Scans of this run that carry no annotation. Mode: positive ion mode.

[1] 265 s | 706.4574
143.1057 / 1000
706.4626 / 624
133.0824 / 232
89.0607 / 167
379.2870 / 116
703.2099 / 112
275.1867 / 93
530.3282 / 91
656.2480 / 89
217.1170 / 83
484.2013 / 83
524.2267 / 83
675.0246 / 79
139.0630 / 77
174.1310 / 77
293.1766 / 75
694.8950 / 75
644.0062 / 71
703.3998 / 71
303.1651 / 67
507.7474 / 65
564.8146 / 65

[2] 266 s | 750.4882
750.4853 / 1000
143.1054 / 348
733.4525 / 201
503.6931 / 157
373.1765 / 152
521.3054 / 135
144.1057 / 114
180.1142 / 114
315.1735 / 114
683.4099 / 112
144.0765 / 109
155.0768 / 107
519.1625 / 107
261.1966 / 99
417.2687 / 99
215.1422 / 96
344.1805 / 96
739.8829 / 96
80.0562 / 94
279.1894 / 91
305.1850 / 89
733.3188 / 89

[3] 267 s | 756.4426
756.4427 / 1000
133.0829 / 399
429.1265 / 365
102.0674 / 330
180.1033 / 257
385.0854 / 253
322.1788 / 210
753.4092 / 197
450.2995 / 193
140.0786 / 184
471.8593 / 184
245.1423 / 172
159.0503 / 167
411.2057 / 150
518.2095 / 150
111.1127 / 146
179.1024 / 146
227.1007 / 146
311.1204 / 146
324.1978 / 146
461.2623 / 146
716.2921 / 146

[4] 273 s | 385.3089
385.3115 / 1000
383.3304 / 233
215.1784 / 213
214.1659 / 189
227.1789 / 186
135.1216 / 182
228.1843 / 179
367.3120 / 169
239.1791 / 155
307.2095 / 155
139.1157 / 152
348.2908 / 152
145.1002 / 149
329.0061 / 149
365.1195 / 145
121.0988 / 142
123.0780 / 142
129.1023 / 142
241.1967 / 132
296.2534 / 132
365.3087 / 125
177.1429 / 122

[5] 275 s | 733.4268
441.2497 / 1000
442.2538 / 264
180.1021 / 186
257.1287 / 183
733.4298 / 168
316.1664 / 129
443.2483 / 99
137.0653 / 93
430.2512 / 76
215.1028 / 72
731.3599 / 69
429.2505 / 63
246.1152 / 59
133.0855 / 58
366.1896 / 58
299.1349 / 56
399.2430 / 56
420.6910 / 53
177.1100 / 48
323.2810 / 48
176.9014 / 47
328.1169 / 47

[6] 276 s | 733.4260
441.2472 / 1000
442.2528 / 405
316.1655 / 342
180.1024 / 204
429.2451 / 139
293.1811 / 117
305.1834 / 116
257.1292 / 77
317.1646 / 71
317.7038 / 63
441.0239 / 61
237.1549 / 60
300.1784 / 59
144.0752 / 55
731.3489 / 55
177.1177 / 54
361.2820 / 54
145.0626 / 51
166.0834 / 47
491.3177 / 46
168.0647 / 45
443.2586 / 45

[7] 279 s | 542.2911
162.1127 / 1000
542.2894 / 408
483.2150 / 205
459.3440 / 109
117.0886 / 87
540.3003 / 87
133.0642 / 83
225.1819 / 79
521.2785 / 79
528.2982 / 73
538.8506 / 71
199.1485 / 64
540.1827 / 59
145.1019 / 58
233.1826 / 58
414.1093 / 58
450.2375 / 55
484.2316 / 55
117.0706 / 54
234.1302 / 54
374.2006 / 54
136.1187 / 53

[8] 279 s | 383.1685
381.1885 / 1000
383.1698 / 902
321.1682 / 212
121.0989 / 177
323.1512 / 106
161.1303 / 103
381.3170 / 78
346.2714 / 73
261.1579 / 69
263.1208 / 63
122.1055 / 62
381.1319 / 62
365.3285 / 59
366.3222 / 59
177.1243 / 55
366.3756 / 55
322.1827 / 53
322.1576 / 45
348.2916 / 42
319.3587 / 40
347.2787 / 40
246.1177 / 39

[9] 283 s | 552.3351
180.1020 / 1000
257.1647 / 499
516.3093 / 342
395.2916 / 297
549.3448 / 292
550.3494 / 227
181.1057 / 185
534.3269 / 177
254.2023 / 155
173.1331 / 152
305.1780 / 152
215.1206 / 145
258.1662 / 140
233.0845 / 130
87.0429 / 127
239.1827 / 125
549.2960 / 122
164.0319 / 120
470.3157 / 120
336.2633 / 117
498.2972 / 117
102.0689 / 115

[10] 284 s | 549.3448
180.1016 / 1000
257.1613 / 556
305.1881 / 324
549.3380 / 186
134.0970 / 154
181.1016 / 150
547.3484 / 146
215.1269 / 142
547.3186 / 97
145.0990 / 92
547.4076 / 84
347.2031 / 74
494.2169 / 73
395.2912 / 66
424.2651 / 61
175.1478 / 60
120.0792 / 58
521.2668 / 58
285.1822 / 57
534.3373 / 57
303.1696 / 56
152.0692 / 53

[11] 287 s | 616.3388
315.1673 / 1000
180.1009 / 846
202.0831 / 679
327.1664 / 314
305.1842 / 192
148.0732 / 145
349.1454 / 142
316.1696 / 121
367.1547 / 105
181.1048 / 76
313.1505 / 74
510.2315 / 72
368.1559 / 60
206.0491 / 59
456.2167 / 58
224.0574 / 49
331.1317 / 48
306.1905 / 45
328.1687 / 44
203.0895 / 40
350.1451 / 32
511.2245 / 27

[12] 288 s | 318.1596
180.1010 / 1000
224.0592 / 315
206.0469 / 237
242.0673 / 200
181.1060 / 100
121.0873 / 92
120.0778 / 63
318.1596 / 63
171.1378 / 55
243.0765 / 53
126.0903 / 50
240.0544 / 42
305.1795 / 40
204.0343 / 36
138.0878 / 35
178.0518 / 35
152.0425 / 29
136.1148 / 28
196.0601 / 26
214.0780 / 24
239.1677 / 21
281.2435 / 20

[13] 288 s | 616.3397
315.1674 / 1000
180.1011 / 812
202.0834 / 594
327.1666 / 328
305.1857 / 207
349.1438 / 178
148.0726 / 150
367.1553 / 143
316.1727 / 119
510.2277 / 100
181.1042 / 82
331.1312 / 72
206.0487 / 63
597.3689 / 58
224.0590 / 57
203.0849 / 52
456.2184 / 51
306.1875 / 46
328.1744 / 38
313.1553 / 36
368.1551 / 36
511.2369 / 25

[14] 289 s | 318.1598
180.1006 / 1000
224.0594 / 298
242.0709 / 228
206.0488 / 215
181.1040 / 183
171.1382 / 108
222.0424 / 81
138.0928 / 70
137.0588 / 59
225.0624 / 59
83.0851 / 58
204.0331 / 44
134.0270 / 43
121.0881 / 39
120.0793 / 37
305.1874 / 37
162.0571 / 36
196.0600 / 34
160.0414 / 26
318.1598 / 25
152.0384 / 24
316.2024 / 24

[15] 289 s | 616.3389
315.1679 / 1000
180.1013 / 854
202.0838 / 598
327.1681 / 282
305.1869 / 276
349.1434 / 170
181.1048 / 147
148.0730 / 132
367.1523 / 130
316.1709 / 122
510.2274 / 105
306.1895 / 96
331.1345 / 82
206.0492 / 54
224.0601 / 54
456.2168 / 38
328.1679 / 37
203.0830 / 34
597.3664 / 31
385.1422 / 28
368.1587 / 27
350.1451 / 25

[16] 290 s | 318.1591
180.1006 / 1000
206.0484 / 350
224.0576 / 308
171.1384 / 228
181.1030 / 142
242.0701 / 108
204.0368 / 68
138.0912 / 57
137.0573 / 56
207.0518 / 45
222.0405 / 42
305.1734 / 42
240.0485 / 41
120.0796 / 40
168.0987 / 40
316.2006 / 39
126.0888 / 34
134.0293 / 34
167.0361 / 33
188.0388 / 31
178.0501 / 30
162.0918 / 28

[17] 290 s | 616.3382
315.1671 / 1000
202.0832 / 722
180.1018 / 708
327.1683 / 330
148.0724 / 196
305.1864 / 150
349.1423 / 133
316.1714 / 112
181.1047 / 88
510.2307 / 72
203.0864 / 62
206.0482 / 59
224.0590 / 58
367.1547 / 58
456.2182 / 55
328.1696 / 54
242.0674 / 49
306.1891 / 48
350.1482 / 31
511.2346 / 29
313.1491 / 28
597.3610 / 27

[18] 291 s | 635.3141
635.3155 / 1000
349.1425 / 903
367.1542 / 692
633.3854 / 451
206.0489 / 410
224.0596 / 379
331.1362 / 344
510.2343 / 313
236.0556 / 177
350.1481 / 166
89.0602 / 161
332.1334 / 158
368.1576 / 141
548.1841 / 125
632.3398 / 122
305.1799 / 119
379.1546 / 116
633.3117 / 116
149.1807 / 114
369.1658 / 114
242.0700 / 111
179.1425 / 108

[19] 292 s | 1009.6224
619.3469 / 1000
315.1667 / 631
620.3494 / 397
202.0828 / 308
327.1695 / 143
316.1708 / 87
621.3509 / 78
148.0704 / 33
328.1679 / 32
617.3312 / 31
203.0867 / 24
597.3532 / 22
204.1017 / 20

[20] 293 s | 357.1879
357.1905 / 1000
355.2653 / 120
133.0992 / 70
201.1638 / 56
101.0571 / 49
187.1489 / 35
93.0743 / 35
210.1431 / 34
187.0562 / 32
117.0703 / 31
185.1308 / 31
227.1872 / 30
276.1046 / 30
226.0567 / 29
155.0825 / 29
87.0367 / 26
195.1330 / 26
340.2589 / 26
119.0839 / 24
250.9982 / 24
257.2260 / 24
149.1186 / 24

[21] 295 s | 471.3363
171.1376 / 1000
453.3060 / 163
172.1404 / 105
454.3097 / 49
89.0596 / 27
133.0856 / 26
471.3360 / 23

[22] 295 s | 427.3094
171.1371 / 1000
409.2802 / 171
172.1415 / 125
410.2813 / 36

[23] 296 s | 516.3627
171.1371 / 1000
514.3582 / 223
497.3326 / 208
172.1413 / 120
498.3352 / 45
133.0849 / 43
89.0592 / 42
177.1118 / 26

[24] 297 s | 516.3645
171.1373 / 1000
514.3590 / 207
497.3321 / 180
172.1405 / 108
89.0592 / 48
133.0852 / 45
498.3347 / 39

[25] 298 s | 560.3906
171.1372 / 1000
558.3837 / 387
541.3579 / 197
172.1407 / 132
133.0846 / 56
89.0595 / 50
542.3575 / 43
177.1122 / 27
560.3928 / 26

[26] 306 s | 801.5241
413.2668 / 1000
411.2501 / 331
391.2828 / 288
414.2705 / 252
373.2736 / 148
408.3105 / 136
355.2607 / 89
309.2568 / 88
392.2888 / 87
412.2554 / 64
374.2763 / 54
409.3141 / 48
356.2676 / 37
337.2501 / 30
310.2624 / 27
415.2724 / 25
801.5262 / 24

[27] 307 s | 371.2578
371.2586 / 1000
325.2500 / 832
147.1163 / 771
145.1006 / 558
353.2500 / 415
309.2570 / 312
326.2574 / 281
199.1469 / 244
119.0853 / 193
159.1144 / 185
355.2626 / 185
335.2448 / 124
93.0702 / 120
283.2045 / 118
157.1017 / 115
170.1044 / 113
221.1431 / 105
307.2466 / 105
81.0702 / 104
213.1611 / 104
243.1440 / 102
229.1620 / 93

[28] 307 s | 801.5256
411.2508 / 1000
413.2657 / 987
414.2672 / 236
412.2508 / 230
391.2844 / 184
801.5323 / 109
408.3105 / 101
309.2577 / 96
373.2720 / 88
355.2637 / 80
392.2846 / 74
409.3145 / 37
799.5154 / 31
407.2976 / 31
415.2732 / 28
356.2672 / 28
372.2591 / 27
374.2745 / 26
337.2506 / 21

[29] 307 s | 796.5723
411.2496 / 1000
391.2836 / 446
371.2587 / 418
406.2940 / 375
413.2645 / 338
373.2717 / 233
389.2697 / 223
412.2541 / 181
355.2600 / 161
408.3104 / 153
407.3009 / 125
325.2549 / 117
353.2495 / 101
372.2621 / 95
392.2848 / 84
390.2704 / 84
309.2572 / 79
374.2729 / 71
356.2634 / 54
337.2537 / 49
326.2571 / 39
409.3137 / 38

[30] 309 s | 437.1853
437.1911 / 1000
409.1576 / 218
405.1663 / 134
373.1383 / 118
430.1250 / 114
431.1489 / 96
382.3036 / 86
391.1388 / 86
414.1702 / 81
303.2865 / 77
420.2755 / 77
309.2518 / 75
132.0759 / 73
418.2543 / 69
93.0678 / 67
175.0728 / 67
227.2041 / 65
394.9519 / 65
412.1348 / 63
154.9912 / 61
243.1234 / 61
103.0599 / 59

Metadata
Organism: Homo sapiens
Instrument: maXis impact HD
Extract: 90% ethanol-water
Material: stool (fecal swab)
Method: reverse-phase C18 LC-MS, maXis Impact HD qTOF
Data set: American Gut Phase 1 - Metabolomics
